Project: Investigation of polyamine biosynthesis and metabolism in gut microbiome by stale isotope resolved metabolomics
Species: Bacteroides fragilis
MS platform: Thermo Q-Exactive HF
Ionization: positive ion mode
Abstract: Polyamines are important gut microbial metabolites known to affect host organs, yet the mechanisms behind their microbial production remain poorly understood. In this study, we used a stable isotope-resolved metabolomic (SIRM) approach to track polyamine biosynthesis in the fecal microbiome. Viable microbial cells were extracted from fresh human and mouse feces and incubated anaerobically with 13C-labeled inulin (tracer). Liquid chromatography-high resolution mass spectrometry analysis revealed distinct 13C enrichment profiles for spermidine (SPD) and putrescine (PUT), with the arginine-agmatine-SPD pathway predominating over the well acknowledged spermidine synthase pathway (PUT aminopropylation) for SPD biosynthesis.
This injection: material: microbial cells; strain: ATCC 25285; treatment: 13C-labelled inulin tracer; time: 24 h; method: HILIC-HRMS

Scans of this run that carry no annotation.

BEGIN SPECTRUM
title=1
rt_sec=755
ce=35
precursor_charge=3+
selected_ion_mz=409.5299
  Ion m/z       int
===================
   86.060       130
   88.396       116
  121.195       112
  122.224       131
  125.427       124
  127.086       129
  129.102       297
  145.097       263
  195.494       122
  198.114       115
  304.871       999
  310.863       124
  329.193       192
  335.078       116
  346.390       126
  348.359       132
  357.142       135
  371.695       262
  417.057       197
  457.286       303
  845.166       117
 1085.361       165
END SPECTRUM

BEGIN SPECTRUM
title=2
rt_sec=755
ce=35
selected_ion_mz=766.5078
  Ion m/z       int
===================
  408.140       537
  523.780       613
  572.814       999
  575.825       485
  643.738       610
  696.327       460
  740.018       532
  748.298       576
  751.420       518
  763.035       699
END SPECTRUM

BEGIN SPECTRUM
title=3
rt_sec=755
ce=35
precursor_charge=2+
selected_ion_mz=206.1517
  Ion m/z       int
===================
   54.192        31
   58.066        31
   58.176        31
   58.372        30
   60.581        29
   68.068        28
   70.792        29
   73.804        35
   76.578        37
   84.081       113
   87.045        69
  149.023       122
  150.027        35
  176.308        28
  183.149        27
  184.157        54
  187.511        28
  197.147        32
  206.152       999
  225.043        72
  241.155        77
  258.654        31
END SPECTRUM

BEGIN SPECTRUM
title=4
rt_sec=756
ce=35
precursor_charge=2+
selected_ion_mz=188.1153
  Ion m/z       int
===================
   56.050       145
   84.045       792
   88.022       128
  100.076       170
  100.592       778
  101.094       116
  102.055       446
  114.589       189
  117.103       320
  130.050       352
  133.597       999
  134.099       159
  156.108       246
  156.610       127
  165.113       553
  169.097       356
  183.149       668
  188.116       280
  211.144       138
  228.171       374
  229.174       105
  246.181       329
END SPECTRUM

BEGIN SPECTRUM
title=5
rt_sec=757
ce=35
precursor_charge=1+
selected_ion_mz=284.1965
  Ion m/z       int
===================
   62.905       474
   67.974       463
   70.066       546
   77.001       494
   84.081       499
  110.071       619
  146.027       912
  192.101       487
  193.133       490
  206.048       889
  206.057       451
  239.139       868
  239.176       949
  240.141       453
  284.197       999
END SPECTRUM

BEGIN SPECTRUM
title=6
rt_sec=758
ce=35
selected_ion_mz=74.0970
  Ion m/z       int
===================
   53.087        19
   55.018        21
   56.050        75
   56.250        19
   56.919        19
   60.413        23
   62.765        20
   65.162        21
   65.239        18
   65.302        20
   74.097       999
END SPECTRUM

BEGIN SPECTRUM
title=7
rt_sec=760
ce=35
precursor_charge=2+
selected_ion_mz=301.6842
  Ion m/z       int
===================
   58.403       182
   62.934       190
   70.066       400
   72.458       174
   73.967       187
   74.061       290
   83.563       213
   84.081       856
  118.803       175
  129.102       999
  130.086       359
  175.119       611
  255.145       232
  272.171       629
  301.685       216
  326.111       185
  365.819       176
  380.173       205
  400.266       348
  501.314       198
  514.852       188
  538.474       201
END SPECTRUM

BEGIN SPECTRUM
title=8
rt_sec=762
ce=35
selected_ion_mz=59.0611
  Ion m/z       int
===================
   58.066         6
   59.061       999
END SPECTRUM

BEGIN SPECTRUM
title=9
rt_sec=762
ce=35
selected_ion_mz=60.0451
  Ion m/z       int
===================
   59.061       999
   60.045        74
   60.056        53
   60.058        11
   60.064        39
   60.082        14
END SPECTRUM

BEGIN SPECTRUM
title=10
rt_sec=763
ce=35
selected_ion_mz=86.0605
  Ion m/z       int
===================
   68.025        67
   68.039        64
   69.034       445
   86.061       999
END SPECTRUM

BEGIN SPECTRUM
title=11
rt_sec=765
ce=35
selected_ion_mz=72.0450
  Ion m/z       int
===================
   51.156        18
   52.535        21
   54.035       144
   55.019        35
   55.055        83
   57.058        38
   58.256        22
   60.694        20
   65.312        32
   66.007        21
   72.045       999
END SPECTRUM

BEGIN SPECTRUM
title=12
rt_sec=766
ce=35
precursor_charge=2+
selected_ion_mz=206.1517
  Ion m/z       int
===================
   58.066        20
   60.082        11
   70.066         8
   84.081        79
   87.045         6
  128.107        14
  138.091        15
  143.154         8
  144.138         6
  149.024        18
  150.026         6
  161.628         6
  183.149         9
  184.157        45
  184.659         8
  206.152       999
  225.043         9
  240.170         9
  241.154        87
  242.158        12
  284.197        11
  304.866         6
END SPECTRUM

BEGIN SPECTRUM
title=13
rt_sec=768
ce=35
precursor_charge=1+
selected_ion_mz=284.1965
  Ion m/z       int
===================
   67.918       207
   84.081       365
  185.784       210
  193.133       278
  206.050       509
  239.139       362
  239.175       456
  249.897       206
  284.196       999
END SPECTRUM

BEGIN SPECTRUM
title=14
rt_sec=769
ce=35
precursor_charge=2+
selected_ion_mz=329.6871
  Ion m/z       int
===================
   56.428       128
   61.520       116
   62.019       110
   70.066       989
   84.081       694
   88.000       112
   98.985       210
  120.081       132
  121.065       427
  129.019       792
  129.102       319
  138.091       126
  139.002       173
  147.113       121
  157.013       381
  175.119       255
  240.145       115
  268.140       999
  329.686       599
  376.487       113
  387.213       213
  415.207       224
END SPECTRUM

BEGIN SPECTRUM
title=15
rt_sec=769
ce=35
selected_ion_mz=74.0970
  Ion m/z       int
===================
   55.363        20
   55.571        19
   56.050        89
   58.066        24
   59.198        19
   60.531        18
   60.577        24
   62.599        18
   65.403        18
   65.483        25
   67.986        23
   70.876        26
   70.899        23
   74.097       999
END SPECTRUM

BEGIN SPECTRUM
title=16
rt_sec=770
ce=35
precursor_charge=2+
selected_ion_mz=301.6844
  Ion m/z       int
===================
   70.066       404
   74.061       310
   77.261       156
   84.081       602
  112.076       160
  129.102       881
  130.050       155
  130.086       351
  134.389       175
  175.108       228
  175.119       586
  195.112       205
  206.115       229
  255.146       195
  272.172       999
  301.684       286
  304.863       172
  304.880       227
  329.193       185
  351.691       151
  400.267       495
  501.315       197
END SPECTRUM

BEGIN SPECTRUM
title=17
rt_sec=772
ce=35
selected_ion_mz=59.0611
  Ion m/z       int
===================
   58.066         6
   59.035         9
   59.061       999
   59.088         5
END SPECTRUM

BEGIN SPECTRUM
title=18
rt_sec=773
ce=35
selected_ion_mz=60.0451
  Ion m/z       int
===================
   59.061       999
   60.045        72
   60.056        57
   60.058        11
   60.064        37
   60.082        12
END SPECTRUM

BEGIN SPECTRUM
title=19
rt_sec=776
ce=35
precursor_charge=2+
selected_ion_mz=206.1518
  Ion m/z       int
===================
   58.066        24
   60.082        13
   70.066        12
   84.081        84
  128.107        17
  138.092        11
  143.155        12
  149.023        11
  161.628         8
  183.149        20
  183.623         7
  184.157        41
  184.659        11
  206.152       999
  240.170         6
  240.207         6
  241.154        86
  242.158        14
  284.197        14
  286.212         5
  352.222         5
  354.239         6
END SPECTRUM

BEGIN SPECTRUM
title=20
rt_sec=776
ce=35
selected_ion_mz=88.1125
  Ion m/z       int
===================
   70.066       999
   72.045       827
   88.113       122
END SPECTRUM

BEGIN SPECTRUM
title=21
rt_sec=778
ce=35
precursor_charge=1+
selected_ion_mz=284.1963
  Ion m/z       int
===================
   58.018       404
   62.937       373
   67.997       428
   84.081       539
  107.966       371
  110.072       392
  130.102       394
  146.027       826
  167.082       621
  193.134       712
  206.051       370
  209.091       528
  214.184       369
  239.139       837
  239.176       495
  257.967       333
  275.277       359
  275.782       347
  284.197       999
END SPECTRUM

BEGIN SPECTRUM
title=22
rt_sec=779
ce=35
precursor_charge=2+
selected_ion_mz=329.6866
  Ion m/z       int
===================
   65.496        98
   70.066       839
   70.887       101
   70.952       100
   84.081       409
  120.081       157
  121.065       999
  129.018       474
  129.102       206
  138.091       401
  139.003       122
  157.013       228
  175.119       135
  185.080       133
  203.263       271
  209.091        98
  240.145       131
  268.140       612
  304.868       282
  329.687       283
  387.213       140
  415.209       206
END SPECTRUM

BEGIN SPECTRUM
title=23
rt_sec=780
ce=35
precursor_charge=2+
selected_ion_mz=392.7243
  Ion m/z       int
===================
   70.066       588
   72.081       364
   86.097       288
  102.055       251
  112.087       217
  127.087       211
  130.050       210
  143.118       273
  149.024       999
  150.027       623
  167.034       227
  169.097       872
  175.119       198
  217.082       254
  240.171       226
  322.144       247
  328.203       695
  328.706       261
  329.192       203
  376.190       524
  383.718       179
  392.724       690
END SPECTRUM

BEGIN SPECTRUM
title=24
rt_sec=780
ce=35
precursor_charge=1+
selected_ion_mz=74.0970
  Ion m/z       int
===================
   50.645        16
   52.436        17
   56.050       105
   56.052        20
   57.071        70
   58.066        23
   58.469        18
   59.074        20
   60.575        15
   62.608        18
   62.914        19
   65.419        21
   65.532        24
   70.956        20
   71.722        20
   74.097       999
END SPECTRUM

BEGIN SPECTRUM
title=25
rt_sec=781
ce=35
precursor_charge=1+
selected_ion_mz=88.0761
  Ion m/z       int
===================
   64.889         7
   70.066        55
   72.045        27
   73.956         6
   88.076       999
END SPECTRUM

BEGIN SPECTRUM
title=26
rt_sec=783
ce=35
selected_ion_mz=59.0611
  Ion m/z       int
===================
   58.066         5
   59.061       999
END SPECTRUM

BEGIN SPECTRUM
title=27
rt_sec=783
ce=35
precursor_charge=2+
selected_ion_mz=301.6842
  Ion m/z       int
===================
   70.066       304
   70.800       177
   73.790       176
   74.061       348
   80.345       150
   84.081       550
  120.717       156
  129.102       999
  130.086       302
  157.097       165
  175.119       729
  175.659       153
  203.362       307
  203.373       371
  255.146       165
  272.172       607
  301.685       297
  304.861       292
  304.881       232
  329.193       292
  400.267       273
  413.971       167
END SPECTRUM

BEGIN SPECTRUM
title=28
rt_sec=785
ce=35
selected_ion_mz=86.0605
  Ion m/z       int
===================
   64.926        41
   68.025        60
   69.034       420
   86.061       999
END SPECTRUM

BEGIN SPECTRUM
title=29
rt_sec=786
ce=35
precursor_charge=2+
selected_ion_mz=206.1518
  Ion m/z       int
===================
   58.066        21
   60.081        17
   70.066        16
   73.151         6
   84.081        80
   87.044         8
  128.107        11
  138.092        14
  143.154        12
  149.023        14
  161.628         6
  183.149        23
  184.157        52
  184.658         8
  206.152       999
  225.042        11
  240.171         7
  241.154        73
  242.158        11
  284.197         8
  304.872        11
  354.240         6
END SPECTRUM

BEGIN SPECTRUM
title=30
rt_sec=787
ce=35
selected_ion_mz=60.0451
  Ion m/z       int
===================
   59.061       999
   59.087         6
   60.045        72
   60.056        46
   60.058        10
   60.064        35
   60.081        12
END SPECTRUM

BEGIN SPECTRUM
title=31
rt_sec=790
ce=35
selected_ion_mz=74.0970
  Ion m/z       int
===================
   53.149        19
   56.050        64
   57.071       100
   58.066        20
   60.180        15
   61.992        16
   65.492        14
   74.097       999
END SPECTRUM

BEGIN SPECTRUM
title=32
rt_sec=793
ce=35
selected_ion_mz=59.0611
  Ion m/z       int
===================
   58.066         9
   59.061       999
END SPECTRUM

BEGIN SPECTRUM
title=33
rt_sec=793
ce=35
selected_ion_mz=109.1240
  Ion m/z       int
===================
   57.924        25
   63.092       169
   79.923        28
  109.124       999
END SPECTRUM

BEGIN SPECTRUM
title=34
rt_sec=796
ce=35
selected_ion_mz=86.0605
  Ion m/z       int
===================
   68.025        76
   69.034       569
   83.090        58
   86.061       999
END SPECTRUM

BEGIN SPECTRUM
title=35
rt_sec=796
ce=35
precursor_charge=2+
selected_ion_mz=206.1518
  Ion m/z       int
===================
   58.066        20
   60.081        15
   60.531        13
   67.957        13
   68.015        12
   70.066        13
   70.782        17
   70.900        12
   84.081       102
  105.417        12
  116.053        15
  128.107        12
  130.086        24
  143.154        16
  149.023        38
  183.149        24
  184.157        62
  197.146        26
  206.152       999
  225.043        21
  241.154       102
  304.866        16
END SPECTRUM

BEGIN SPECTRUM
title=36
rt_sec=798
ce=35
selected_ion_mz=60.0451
  Ion m/z       int
===================
   58.066       190
   60.045       999
END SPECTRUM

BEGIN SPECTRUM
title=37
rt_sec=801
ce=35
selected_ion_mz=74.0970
  Ion m/z       int
===================
   56.050        49
   57.034        15
   57.071        92
   57.435        15
   60.004        17
   63.744        15
   64.709        16
   64.718        18
   64.732        18
   64.775        21
   64.784        15
   66.430        17
   67.275        17
   67.396        16
   67.402        17
   67.407        23
   70.033        14
   70.051        13
   70.182        15
   70.187        22
   70.190        18
   74.097       999
END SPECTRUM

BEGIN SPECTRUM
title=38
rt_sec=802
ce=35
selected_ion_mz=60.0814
  Ion m/z       int
===================
   58.066       333
   60.082       999
END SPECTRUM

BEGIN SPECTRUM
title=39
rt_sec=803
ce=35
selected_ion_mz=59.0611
  Ion m/z       int
===================
   56.050         7
   59.061       999
END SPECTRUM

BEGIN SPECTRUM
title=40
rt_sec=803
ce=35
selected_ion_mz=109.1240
  Ion m/z       int
===================
   61.076        15
   63.092       160
  109.124       999
END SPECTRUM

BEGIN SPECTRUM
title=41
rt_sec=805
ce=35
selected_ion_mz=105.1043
  Ion m/z       int
===================
   58.066       110
   60.081       999
   61.085        74
END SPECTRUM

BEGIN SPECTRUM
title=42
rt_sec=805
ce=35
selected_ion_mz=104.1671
  Ion m/z       int
===================
   58.066        75
   60.081       999
END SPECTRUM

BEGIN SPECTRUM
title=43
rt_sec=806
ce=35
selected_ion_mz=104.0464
  Ion m/z       int
===================
   58.066        79
   60.081       999
END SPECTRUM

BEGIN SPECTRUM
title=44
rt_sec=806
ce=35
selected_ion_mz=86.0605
  Ion m/z       int
===================
   57.034        69
   69.034       467
   73.954        52
   86.061       999
END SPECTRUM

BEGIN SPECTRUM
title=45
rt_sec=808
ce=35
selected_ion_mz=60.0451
  Ion m/z       int
===================
   58.066       999
   60.045       653
END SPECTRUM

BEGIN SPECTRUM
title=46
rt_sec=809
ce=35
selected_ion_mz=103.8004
  Ion m/z       int
===================
   58.066        89
   60.082       999
END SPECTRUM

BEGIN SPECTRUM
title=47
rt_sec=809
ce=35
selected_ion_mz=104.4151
  Ion m/z       int
===================
   58.066        94
   60.081       999
END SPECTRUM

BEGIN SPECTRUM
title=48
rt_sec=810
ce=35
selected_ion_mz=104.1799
  Ion m/z       int
===================
   58.066        71
   60.081       999
END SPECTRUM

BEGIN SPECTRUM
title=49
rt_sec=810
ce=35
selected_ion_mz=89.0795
  Ion m/z       int
===================
   70.066       192
   71.086        76
   72.045       751
   72.081       289
   89.080       999
END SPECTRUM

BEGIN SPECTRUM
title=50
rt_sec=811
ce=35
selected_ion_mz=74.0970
  Ion m/z       int
===================
   56.050        35
   57.050        11
   57.071        32
   60.613        12
   60.772        11
   62.928        11
   65.419        11
   65.421        11
   65.481        11
   68.063        14
   70.870        14
   74.097       999
END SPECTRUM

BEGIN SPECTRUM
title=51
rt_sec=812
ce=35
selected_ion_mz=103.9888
  Ion m/z       int
===================
   58.066        74
   60.081       999
END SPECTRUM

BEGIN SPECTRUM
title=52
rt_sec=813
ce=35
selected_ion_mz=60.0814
  Ion m/z       int
===================
   58.066       337
   60.081       999
END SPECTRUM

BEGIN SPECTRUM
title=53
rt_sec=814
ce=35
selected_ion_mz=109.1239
  Ion m/z       int
===================
   61.076        11
   63.092       166
  109.124       999
END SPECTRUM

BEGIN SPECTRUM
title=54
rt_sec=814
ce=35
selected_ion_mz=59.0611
  Ion m/z       int
===================
   56.050        10
   59.061       999
END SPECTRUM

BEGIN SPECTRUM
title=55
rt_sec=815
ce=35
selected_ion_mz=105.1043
  Ion m/z       int
===================
   58.066        80
   60.082       999
   61.085        76
   62.994        23
END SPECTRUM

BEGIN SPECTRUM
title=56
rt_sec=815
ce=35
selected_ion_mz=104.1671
  Ion m/z       int
===================
   58.066        67
   60.081       999
END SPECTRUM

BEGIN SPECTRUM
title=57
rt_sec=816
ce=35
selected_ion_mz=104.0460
  Ion m/z       int
===================
   58.066        83
   60.082       999
END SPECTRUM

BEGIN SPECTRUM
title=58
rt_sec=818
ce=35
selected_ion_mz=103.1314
  Ion m/z       int
===================
   58.066        71
   60.082       999
   68.074        27
   71.063        26
   74.097        32
   84.048        26
END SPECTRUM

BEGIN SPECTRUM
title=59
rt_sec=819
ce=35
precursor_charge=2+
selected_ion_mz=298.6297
  Ion m/z       int
===================
   60.329       230
   60.372       230
   60.385       248
   65.150       248
   65.152       250
   65.215       255
   70.578       325
   70.622       266
   72.081       999
   84.045       393
   84.081       623
   98.215       242
  130.050       677
  130.086       422
  141.570       238
  142.948       287
  169.097       500
  208.674       245
  212.095       289
  280.892       455
  301.059       450
  436.261       265
END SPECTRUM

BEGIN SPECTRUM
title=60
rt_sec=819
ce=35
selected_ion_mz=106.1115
  Ion m/z       int
===================
   58.066        89
   59.069        80
   60.082       858
   61.085       999
  106.112       614
  106.114       226
END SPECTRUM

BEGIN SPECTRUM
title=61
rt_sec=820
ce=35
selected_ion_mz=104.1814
  Ion m/z       int
===================
   58.066        67
   60.082       999
END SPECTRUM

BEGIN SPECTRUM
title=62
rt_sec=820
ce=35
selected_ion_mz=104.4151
  Ion m/z       int
===================
   58.066        92
   60.081       999
END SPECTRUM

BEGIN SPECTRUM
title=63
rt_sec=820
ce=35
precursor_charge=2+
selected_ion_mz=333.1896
  Ion m/z       int
===================
   51.519       172
   54.323       172
   55.566       160
   56.320       175
   59.437       169
   72.081       320
   84.081       746
  129.102       999
  130.086       374
  134.057       176
  147.112       391
  216.513       169
  235.082       959
  235.093       166
  244.133       349
  246.139       161
  284.687       174
  292.103       436
  333.189       345
  420.199       310
  436.005       161
  529.756       166
END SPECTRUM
